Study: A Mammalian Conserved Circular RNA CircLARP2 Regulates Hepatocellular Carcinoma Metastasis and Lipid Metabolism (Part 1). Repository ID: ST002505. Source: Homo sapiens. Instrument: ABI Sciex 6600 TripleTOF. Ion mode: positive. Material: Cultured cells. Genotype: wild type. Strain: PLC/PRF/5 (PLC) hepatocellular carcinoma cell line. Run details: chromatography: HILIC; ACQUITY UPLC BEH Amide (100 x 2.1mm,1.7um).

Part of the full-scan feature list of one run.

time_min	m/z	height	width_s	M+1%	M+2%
6.23	794.794	6.6e3	4	-	-
6.23	1067.374	5.9e3	3	34	-
6.23	534.184	5.3e3	3	-	-
6.23	356.078	3.4e3	7	-	-
6.23	205.044	3.0e3	4	-	-
6.23	236.989	2.7e3	3	-	-
6.23	272.124	2.5e3	7	-	-
6.24	513.606	8.8e3	4	-	-
6.24	791.822	5.2e3	6	-	-
6.24	125.000	3.0e3	4	-	-
6.25	86.097	2.0e4	5	-	-
6.25	535.524	4.2e3	8	-	-
6.25	98.984	3.3e3	6	-	-
6.25	611.187	2.9e3	4	-	-
6.26	807.215	6.7e3	5	48	-
6.26	162.075	6.4e3	6	-	-
6.26	292.098	6.0e3	6	-	-
6.26	523.196	5.6e3	7	36	-
6.26	713.176	4.2e3	7	-	-
6.26	592.183	3.8e3	4	-	-
6.26	1086.300	3.5e3	5	-	-
6.26	421.124	3.3e3	6	-	-
6.26	536.518	2.4e3	6	-	-
6.27	274.090	9.5e3	6	-	-
6.27	829.200	7.0e3	5	58	-
6.27	802.273	6.7e3	6	-	-
6.27	302.069	6.1e3	8	-	-
6.27	283.110	5.5e3	4	-	-
6.27	149.023	4.0e3	59	-	-
6.27	563.195	3.5e3	6	-	-
6.27	85.910	3.1e3	12	-	-
6.27	541.201	2.7e3	6	-	-
6.27	189.119	2.4e3	6	-	-
6.28	313.099	1.4e4	4	-	-
6.28	550.115	1.1e4	4	-	-
6.28	528.138	9.8e3	3	-	-
6.28	1107.603	5.3e3	5	63	-
6.28	189.123	4.8e3	4	-	-
6.28	545.177	4.7e3	6	-	-
6.28	306.086	3.7e3	3	-	-
